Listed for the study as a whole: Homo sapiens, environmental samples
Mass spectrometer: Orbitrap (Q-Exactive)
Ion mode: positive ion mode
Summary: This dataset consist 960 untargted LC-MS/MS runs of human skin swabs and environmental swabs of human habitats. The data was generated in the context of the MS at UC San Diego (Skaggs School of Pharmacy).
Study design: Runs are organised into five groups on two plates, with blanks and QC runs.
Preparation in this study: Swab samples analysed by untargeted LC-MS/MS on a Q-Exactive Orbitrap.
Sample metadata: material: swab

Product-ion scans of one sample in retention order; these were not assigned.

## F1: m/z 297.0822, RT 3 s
91.058 / 26 | 225.046 / 11 | 267.003 / 25 | 268.005 / 5 | 281.051 / 22 | 282.057 / 5 | 283.030 / 100 | 284.031 / 28 | 285.033 / 5

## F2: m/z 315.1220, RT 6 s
105.035 / 21 | 149.060 / 100 | 150.065 / 11

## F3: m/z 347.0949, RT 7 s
147.084 / 4 | 227.024 / 9 | 229.001 / 53 | 230.006 / 6 | 247.015 / 9 | 271.027 / 55 | 272.031 / 8 | 287.058 / 100 | 288.059 / 34

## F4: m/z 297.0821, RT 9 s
91.058 / 23 | 225.046 / 11 | 266.999 / 34 | 268.004 / 12 | 281.051 / 32 | 282.055 / 7 | 283.030 / 100 | 284.031 / 39 | 285.030 / 13

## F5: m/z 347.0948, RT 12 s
227.026 / 14 | 229.001 / 52 | 230.004 / 6 | 247.015 / 15 | 271.027 / 45 | 272.031 / 12 | 287.058 / 100 | 288.059 / 37 | 289.059 / 7

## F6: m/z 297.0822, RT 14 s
91.058 / 26 | 225.043 / 11 | 265.025 / 6 | 266.999 / 27 | 268.004 / 8 | 281.050 / 25 | 282.056 / 9 | 283.002 / 5 | 283.030 / 100 | 284.030 / 31 | 285.033 / 9

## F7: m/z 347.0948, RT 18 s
185.226 / 4 | 227.025 / 16 | 229.001 / 51 | 230.004 / 5 | 247.014 / 12 | 271.027 / 44 | 272.029 / 6 | 287.059 / 100 | 288.060 / 35 | 289.061 / 5

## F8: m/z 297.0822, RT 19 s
91.058 / 20 | 225.043 / 12 | 265.024 / 8 | 266.998 / 28 | 268.004 / 6 | 281.050 / 23 | 282.056 / 9 | 283.001 / 5 | 283.030 / 100 | 284.030 / 31 | 285.029 / 13

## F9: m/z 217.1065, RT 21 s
83.050 / 9 | 87.045 / 7 | 89.061 / 8 | 101.061 / 19 | 111.044 / 53 | 119.087 / 5 | 129.056 / 18 | 129.071 / 8 | 130.033 / 9 | 155.072 / 93 | 156.075 / 6 | 173.081 / 100 | 174.087 / 6 | 199.099 / 6 | 202.079 / 9 | 203.145 / 7 | 217.104 / 100

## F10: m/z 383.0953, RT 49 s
84.082 / 3 | 85.029 / 3 | 120.082 / 8 | 127.040 / 3 | 136.063 / 3 | 162.079 / 5 | 166.088 / 7 | 184.076 / 8 | 185.042 / 16 | 192.033 / 14 | 221.042 / 15 | 252.073 / 66 | 383.094 / 100

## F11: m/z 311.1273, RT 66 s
84.960 / 14 | 114.092 / 12 | 188.059 / 7 | 198.044 / 11 | 216.054 / 100 | 217.058 / 10 | 234.065 / 23

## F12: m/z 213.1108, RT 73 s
79.056 / 17 | 81.070 / 32 | 83.050 / 20 | 84.961 / 17 | 93.070 / 22 | 95.050 / 42 | 95.086 / 25 | 97.065 / 21 | 99.044 / 40 | 107.050 / 23 | 107.086 / 31 | 109.065 / 45 | 109.076 / 45 | 111.046 / 16 | 111.081 / 36 | 112.113 / 16 | 113.061 / 18 | 123.081 / 24 | 125.060 / 43 | 125.096 / 22 | 129.140 / 19 | 135.080 / 24 | 137.060 / 34 | 149.098 / 19 | 151.039 / 36 | 151.076 / 37 | 153.091 / 44 | 155.071 / 21 | 167.070 / 29 | 169.086 / 24 | 170.093 / 21 | 179.073 / 18 | 195.101 / 33 | 196.100 / 22 | 197.084 / 16 | 213.109 / 100

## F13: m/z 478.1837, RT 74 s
113.072 / 10 | 115.088 / 10 | 151.041 / 7 | 159.076 / 100 | 160.082 / 11 | 176.103 / 69 | 177.108 / 7 | 303.087 / 15

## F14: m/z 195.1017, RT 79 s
79.055 / 11 | 81.071 / 16 | 83.050 / 14 | 89.060 / 65 | 91.056 / 11 | 93.070 / 16 | 95.051 / 21 | 95.086 / 14 | 99.046 / 15 | 105.070 / 16 | 107.049 / 16 | 107.086 / 50 | 109.065 / 31 | 111.082 / 8 | 121.066 / 13 | 121.102 / 12 | 123.082 / 17 | 125.061 / 9 | 131.086 / 27 | 133.086 / 21 | 133.101 / 11 | 135.044 / 32 | 135.080 / 35 | 136.047 / 11 | 137.060 / 41 | 137.098 / 15 | 149.062 / 9 | 149.096 / 47 | 151.075 / 30 | 153.093 / 18 | 172.952 / 32 | 177.091 / 46 | 179.072 / 17 | 179.109 / 9 | 190.963 / 14 | 195.104 / 100

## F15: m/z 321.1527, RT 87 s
280.175 / 7 | 303.141 / 100 | 304.144 / 16 | 321.153 / 60

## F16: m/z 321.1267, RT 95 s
84.082 / 4 | 86.098 / 6 | 95.050 / 4 | 99.045 / 5 | 109.066 / 4 | 114.068 / 5 | 144.083 / 6 | 207.057 / 4 | 241.148 / 4 | 277.101 / 4 | 280.175 / 7 | 303.108 / 5 | 303.141 / 100 | 304.144 / 16

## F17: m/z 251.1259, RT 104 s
81.071 / 2 | 84.082 / 1 | 85.066 / 2 | 86.098 / 2 | 91.055 / 3 | 93.070 / 3 | 95.050 / 3 | 95.087 / 2 | 99.045 / 4 | 105.071 / 2 | 107.087 / 1 | 109.065 / 3 | 119.087 / 1 | 121.066 / 1 | 123.044 / 2 | 123.081 / 2 | 125.061 / 2 | 125.098 / 2 | 133.103 / 2 | 135.081 / 2 | 139.039 / 3 | 149.098 / 2 | 163.078 / 1 | 175.078 / 2 | 175.114 / 2 | 191.073 / 2 | 192.079 / 2 | 193.087 / 2 | 206.118 / 3 | 207.068 / 1 | 207.105 / 1 | 217.089 / 1 | 219.069 / 2 | 223.097 / 3 | 235.097 / 2 | 251.125 / 100

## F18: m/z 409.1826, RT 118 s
84.081 / 2 | 86.097 / 2 | 129.102 / 1 | 136.062 / 2 | 184.073 / 2 | 260.151 / 1 | 278.161 / 34 | 279.163 / 4 | 368.229 / 2 | 391.194 / 8 | 392.197 / 2 | 409.182 / 100

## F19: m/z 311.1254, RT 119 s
89.060 / 22 | 95.050 / 4 | 99.044 / 4 | 133.086 / 12 | 151.039 / 12 | 211.075 / 100 | 212.078 / 18 | 225.091 / 15 | 251.092 / 4 | 251.113 / 7 | 253.086 / 20 | 254.088 / 4 | 257.096 / 4 | 269.117 / 5 | 275.106 / 9

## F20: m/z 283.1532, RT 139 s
81.070 / 15 | 89.060 / 13 | 93.070 / 17 | 95.050 / 79 | 95.086 / 14 | 97.065 / 16 | 99.044 / 51 | 101.060 / 14 | 105.070 / 12 | 107.086 / 14 | 109.065 / 31 | 111.081 / 16 | 114.067 / 19 | 119.086 / 13 | 123.081 / 22 | 125.060 / 15 | 125.096 / 12 | 127.075 / 12 | 133.101 / 12 | 135.081 / 13 | 137.096 / 13 | 139.075 / 21 | 149.096 / 12 | 153.091 / 39 | 159.117 / 12 | 161.096 / 15 | 165.091 / 24 | 179.106 / 12 | 183.102 / 20 | 189.091 / 12 | 205.122 / 21 | 207.101 / 17 | 225.111 / 20 | 247.137 / 25 | 265.143 / 45 | 283.151 / 100

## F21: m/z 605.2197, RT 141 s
84.082 / 1 | 86.097 / 1 | 129.104 / 1 | 167.072 / 1 | 181.052 / 1 | 189.055 / 1 | 193.089 / 1 | 249.112 / 2 | 250.119 / 1 | 397.126 / 3 | 443.175 / 1 | 444.180 / 1 | 445.182 / 2 | 590.206 / 1 | 605.220 / 100

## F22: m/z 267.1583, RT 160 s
81.071 / 10 | 85.065 / 11 | 93.070 / 15 | 95.086 / 11 | 97.065 / 8 | 99.044 / 26 | 101.060 / 20 | 105.070 / 9 | 107.086 / 17 | 109.065 / 14 | 111.081 / 13 | 119.086 / 10 | 121.101 / 22 | 123.081 / 21 | 125.060 / 15 | 125.096 / 11 | 127.075 / 9 | 131.086 / 9 | 135.080 / 9 | 139.112 / 10 | 145.101 / 12 | 147.117 / 8 | 149.096 / 27 | 163.112 / 10 | 167.107 / 28 | 171.117 / 11 | 173.096 / 11 | 189.127 / 16 | 191.107 / 31 | 207.138 / 12 | 209.117 / 100 | 210.121 / 16 | 231.138 / 16 | 249.148 / 35 | 250.152 / 16 | 267.158 / 55

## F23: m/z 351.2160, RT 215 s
81.070 / 11 | 93.070 / 15 | 95.050 / 8 | 95.086 / 16 | 97.065 / 9 | 99.045 / 20 | 99.081 / 10 | 101.060 / 17 | 107.086 / 15 | 109.065 / 11 | 109.101 / 8 | 111.081 / 9 | 119.086 / 10 | 121.101 / 10 | 123.081 / 13 | 125.060 / 9 | 125.096 / 13 | 133.101 / 10 | 135.081 / 10 | 137.096 / 9 | 145.101 / 9 | 147.117 / 10 | 149.096 / 17 | 151.112 / 8 | 153.091 / 9 | 163.112 / 9 | 165.091 / 11 | 165.127 / 9 | 167.107 / 12 | 183.102 / 22 | 195.102 / 9 | 209.117 / 18 | 293.174 / 27 | 315.194 / 9 | 333.205 / 20 | 351.215 / 100

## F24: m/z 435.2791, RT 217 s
81.071 / 2 | 83.050 / 2 | 89.060 / 4 | 93.070 / 3 | 95.049 / 2 | 95.086 / 4 | 97.065 / 3 | 97.102 / 2 | 99.044 / 4 | 107.086 / 4 | 109.065 / 4 | 109.101 / 4 | 111.081 / 3 | 119.086 / 2 | 121.065 / 2 | 121.101 / 2 | 123.081 / 3 | 125.096 / 6 | 127.075 / 2 | 133.101 / 2 | 135.081 / 2 | 137.060 / 3 | 137.096 / 2 | 149.060 / 2 | 149.096 / 2 | 153.091 / 3 | 167.070 / 5 | 173.119 / 4 | 181.050 / 3 | 209.081 / 3 | 217.143 / 3 | 227.127 / 3 | 335.183 / 5 | 377.231 / 7 | 417.262 / 5 | 435.277 / 100

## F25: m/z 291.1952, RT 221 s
81.071 / 72 | 83.050 / 48 | 91.055 / 47 | 93.070 / 76 | 95.050 / 50 | 95.086 / 83 | 97.065 / 45 | 99.045 / 79 | 99.081 / 50 | 105.070 / 64 | 107.086 / 100 | 109.065 / 71 | 109.102 / 58 | 111.081 / 41 | 119.086 / 69 | 121.101 / 56 | 123.081 / 73 | 125.096 / 63 | 127.112 / 62 | 131.087 / 39 | 133.101 / 60 | 135.080 / 67 | 137.096 / 45 | 143.107 / 55 | 145.101 / 64 | 147.117 / 68 | 149.096 / 76 | 151.112 / 40 | 153.091 / 42 | 159.117 / 49 | 163.112 / 62 | 205.122 / 50 | 251.047 / 89 | 273.189 / 71 | 275.168 / 40 | 275.205 / 65

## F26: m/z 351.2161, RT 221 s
81.070 / 15 | 89.060 / 13 | 93.070 / 18 | 95.086 / 18 | 99.044 / 58 | 101.060 / 24 | 107.086 / 25 | 109.065 / 22 | 109.101 / 14 | 111.081 / 17 | 119.086 / 13 | 121.101 / 15 | 123.081 / 22 | 125.060 / 14 | 125.096 / 34 | 135.081 / 17 | 139.076 / 15 | 145.101 / 16 | 147.117 / 16 | 149.096 / 22 | 153.091 / 17 | 159.067 / 14 | 163.112 / 13 | 165.091 / 19 | 167.107 / 17 | 183.102 / 31 | 189.127 / 18 | 195.104 / 13 | 205.122 / 16 | 209.117 / 27 | 223.133 / 14 | 293.174 / 27 | 315.195 / 19 | 333.206 / 45 | 334.208 / 14 | 351.221 / 100

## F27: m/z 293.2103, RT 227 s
79.055 / 39 | 81.070 / 83 | 83.086 / 38 | 93.070 / 75 | 95.050 / 52 | 95.086 / 94 | 97.065 / 38 | 97.102 / 42 | 99.044 / 96 | 99.081 / 82 | 105.070 / 51 | 107.086 / 100 | 109.065 / 62 | 109.101 / 62 | 111.081 / 51 | 119.086 / 61 | 121.101 / 64 | 123.081 / 74 | 125.060 / 55 | 125.096 / 83 | 127.076 / 38 | 127.112 / 68 | 133.101 / 59 | 135.080 / 38 | 137.096 / 42 | 145.101 / 50 | 147.117 / 62 | 149.096 / 58 | 151.112 / 73 | 155.107 / 46 | 163.112 / 47 | 165.127 / 41 | 209.117 / 72 | 251.107 / 67 | 275.205 / 47 | 277.220 / 89

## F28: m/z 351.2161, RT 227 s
81.070 / 12 | 83.086 / 13 | 85.065 / 8 | 89.060 / 14 | 93.070 / 11 | 95.050 / 8 | 95.086 / 13 | 97.065 / 8 | 99.044 / 26 | 101.060 / 9 | 107.086 / 12 | 109.065 / 14 | 109.101 / 9 | 111.081 / 10 | 119.086 / 11 | 121.101 / 10 | 123.081 / 12 | 125.060 / 9 | 125.096 / 20 | 133.101 / 10 | 135.081 / 8 | 145.101 / 8 | 147.117 / 9 | 149.096 / 12 | 151.114 / 7 | 153.091 / 11 | 159.117 / 7 | 163.112 / 9 | 165.091 / 13 | 167.107 / 10 | 183.102 / 17 | 189.130 / 8 | 209.117 / 22 | 315.201 / 10 | 333.205 / 19 | 351.214 / 100

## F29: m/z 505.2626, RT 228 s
81.070 / 49 | 83.050 / 53 | 83.087 / 34 | 85.066 / 32 | 89.060 / 100 | 93.070 / 46 | 95.050 / 60 | 95.086 / 60 | 97.102 / 46 | 99.044 / 69 | 105.071 / 34 | 107.086 / 84 | 109.066 / 70 | 109.101 / 59 | 111.081 / 41 | 119.087 / 48 | 121.065 / 37 | 121.101 / 51 | 123.080 / 50 | 125.096 / 96 | 127.077 / 34 | 133.086 / 72 | 133.101 / 51 | 135.081 / 47 | 137.060 / 51 | 137.096 / 37 | 143.108 / 31 | 149.096 / 41 | 153.091 / 39 | 155.107 / 36 | 161.096 / 36 | 163.114 / 33 | 165.091 / 41 | 189.114 / 62 | 227.127 / 84 | 245.142 / 53

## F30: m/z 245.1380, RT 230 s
79.055 / 7 | 81.070 / 16 | 83.086 / 48 | 93.070 / 9 | 95.050 / 5 | 95.086 / 8 | 97.102 / 100 | 98.105 / 7 | 99.082 / 4 | 105.071 / 5 | 107.086 / 27 | 109.066 / 6 | 109.101 / 14 | 111.082 / 6 | 111.117 / 11 | 121.101 / 8 | 123.082 / 5 | 124.087 / 36 | 125.096 / 100 | 126.100 / 10 | 135.081 / 10 | 143.108 / 6 | 145.103 / 5 | 147.119 / 5 | 153.091 / 8 | 171.104 / 16 | 184.169 / 14 | 185.103 / 5 | 185.156 / 9 | 189.112 / 76 | 190.116 / 12 | 194.109 / 9 | 226.180 / 17 | 227.131 / 11 | 227.183 / 7 | 245.142 / 83

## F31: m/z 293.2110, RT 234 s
79.055 / 47 | 81.070 / 91 | 91.055 / 64 | 93.070 / 77 | 95.050 / 42 | 95.086 / 100 | 99.044 / 83 | 99.081 / 58 | 105.070 / 84 | 107.086 / 96 | 109.065 / 54 | 109.101 / 73 | 111.081 / 43 | 119.086 / 67 | 121.101 / 65 | 123.081 / 83 | 125.096 / 69 | 127.112 / 65 | 131.085 / 43 | 133.101 / 62 | 135.080 / 49 | 135.117 / 47 | 137.096 / 47 | 145.101 / 43 | 147.117 / 58 | 149.096 / 66 | 151.112 / 71 | 153.091 / 40 | 155.106 / 43 | 163.112 / 43 | 173.132 / 42 | 233.133 / 80 | 275.205 / 75 | 277.184 / 41 | 277.220 / 62 | 293.215 / 69

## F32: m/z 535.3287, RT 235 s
81.071 / 4 | 83.086 / 4 | 89.060 / 8 | 93.070 / 4 | 95.050 / 4 | 95.086 / 5 | 97.065 / 4 | 99.044 / 6 | 101.060 / 4 | 107.086 / 7 | 109.065 / 5 | 109.102 / 4 | 111.081 / 5 | 123.081 / 4 | 125.096 / 10 | 133.086 / 7 | 133.101 / 4 | 135.081 / 4 | 137.060 / 6 | 141.091 / 4 | 149.096 / 4 | 175.098 / 4 | 185.081 / 5 | 189.114 / 4 | 191.106 / 4 | 213.111 / 10 | 227.127 / 10 | 245.137 / 4 | 251.127 / 4 | 309.167 / 7 | 373.186 / 6 | 387.200 / 5 | 419.245 / 5 | 477.284 / 5 | 517.317 / 5 | 535.327 / 100

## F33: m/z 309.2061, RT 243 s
81.070 / 64 | 93.070 / 64 | 95.050 / 52 | 95.086 / 67 | 97.065 / 33 | 97.102 / 35 | 99.044 / 63 | 99.081 / 54 | 105.070 / 34 | 107.086 / 70 | 109.065 / 54 | 109.101 / 57 | 111.081 / 39 | 119.086 / 46 | 121.101 / 48 | 123.081 / 64 | 125.060 / 34 | 125.096 / 78 | 127.112 / 43 | 133.101 / 52 | 135.080 / 37 | 135.117 / 35 | 137.096 / 39 | 145.101 / 39 | 147.117 / 44 | 149.096 / 44 | 151.112 / 41 | 155.107 / 33 | 163.112 / 57 | 165.091 / 34 | 193.122 / 37 | 273.184 / 37 | 275.205 / 51 | 291.200 / 85 | 293.179 / 35 | 293.215 / 100

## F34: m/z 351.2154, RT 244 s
81.070 / 17 | 83.086 / 29 | 85.065 / 9 | 89.060 / 35 | 93.070 / 16 | 95.050 / 9 | 95.086 / 34 | 97.102 / 13 | 99.045 / 22 | 99.081 / 9 | 105.070 / 9 | 107.086 / 23 | 109.065 / 13 | 109.102 / 10 | 111.081 / 14 | 113.098 / 11 | 119.086 / 14 | 121.101 / 12 | 123.081 / 20 | 125.096 / 15 | 127.112 / 9 | 133.086 / 15 | 133.101 / 15 | 135.080 / 11 | 145.102 / 10 | 147.117 / 10 | 149.096 / 13 | 151.112 / 12 | 163.111 / 9 | 165.091 / 10 | 167.106 / 13 | 183.102 / 9 | 195.125 / 22 | 217.110 / 10 | 333.210 / 12 | 351.214 / 100

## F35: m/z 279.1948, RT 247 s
81.070 / 42 | 85.065 / 16 | 91.055 / 52 | 93.070 / 27 | 95.050 / 15 | 95.086 / 46 | 99.044 / 23 | 99.081 / 19 | 105.070 / 49 | 107.086 / 44 | 109.065 / 73 | 109.102 / 26 | 111.081 / 25 | 117.070 / 31 | 119.086 / 22 | 121.101 / 19 | 123.081 / 26 | 125.096 / 49 | 127.112 / 30 | 131.086 / 17 | 133.101 / 25 | 135.081 / 22 | 137.097 / 17 | 147.117 / 17 | 149.023 / 46 | 149.096 / 18 | 151.112 / 25 | 155.109 / 23 | 159.117 / 16 | 163.112 / 16 | 175.112 / 27 | 191.088 / 16 | 233.133 / 43 | 234.139 / 25 | 261.185 / 24 | 279.198 / 100

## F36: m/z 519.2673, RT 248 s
81.071 / 61 | 83.050 / 48 | 83.086 / 45 | 87.045 / 35 | 89.060 / 93 | 93.070 / 59 | 95.050 / 61 | 95.086 / 64 | 97.065 / 37 | 97.102 / 42 | 99.044 / 95 | 101.060 / 35 | 105.070 / 40 | 107.086 / 82 | 109.065 / 53 | 109.101 / 44 | 111.081 / 51 | 119.086 / 50 | 121.101 / 35 | 123.081 / 56 | 125.096 / 100 | 133.086 / 61 | 133.103 / 45 | 137.060 / 46 | 139.076 / 36 | 143.106 / 43 | 145.101 / 40 | 149.096 / 36 | 153.091 / 41 | 163.112 / 44 | 175.099 / 38 | 189.114 / 49 | 201.130 / 35 | 213.115 / 58 | 227.131 / 77 | 245.142 / 36

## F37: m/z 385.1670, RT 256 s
135.044 / 64 | 136.047 / 7 | 165.055 / 6 | 181.086 / 100 | 182.089 / 13

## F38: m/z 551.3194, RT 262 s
81.071 / 36 | 83.050 / 29 | 83.087 / 19 | 85.066 / 19 | 87.045 / 20 | 89.060 / 59 | 93.070 / 26 | 95.050 / 28 | 95.086 / 31 | 97.066 / 20 | 97.102 / 32 | 99.045 / 37 | 107.086 / 49 | 109.065 / 26 | 109.102 / 36 | 119.087 / 19 | 121.101 / 25 | 123.081 / 34 | 125.096 / 59 | 133.086 / 38 | 135.081 / 29 | 137.133 / 28 | 143.108 / 19 | 149.097 / 26 | 153.091 / 22 | 163.112 / 23 | 165.093 / 21 | 177.114 / 19 | 184.073 / 39 | 189.115 / 38 | 227.127 / 57 | 245.142 / 22 | 251.125 / 44 | 335.183 / 49 | 453.339 / 24 | 551.319 / 100

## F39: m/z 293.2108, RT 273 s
79.055 / 25 | 81.070 / 56 | 83.086 / 28 | 93.070 / 53 | 95.050 / 52 | 95.086 / 64 | 97.065 / 21 | 99.044 / 24 | 99.081 / 31 | 105.070 / 32 | 107.086 / 82 | 109.065 / 28 | 109.102 / 45 | 111.081 / 22 | 119.086 / 39 | 121.101 / 76 | 123.081 / 50 | 125.096 / 65 | 131.086 / 22 | 133.101 / 41 | 135.081 / 27 | 135.117 / 38 | 137.096 / 30 | 145.101 / 24 | 147.117 / 38 | 149.096 / 43 | 149.132 / 37 | 151.112 / 65 | 159.117 / 27 | 163.112 / 26 | 177.128 / 31 | 177.164 / 100 | 223.133 / 20 | 275.200 / 72 | 277.184 / 25 | 277.220 / 40

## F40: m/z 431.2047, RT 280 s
133.065 / 100 | 134.068 / 12 | 298.274 / 11
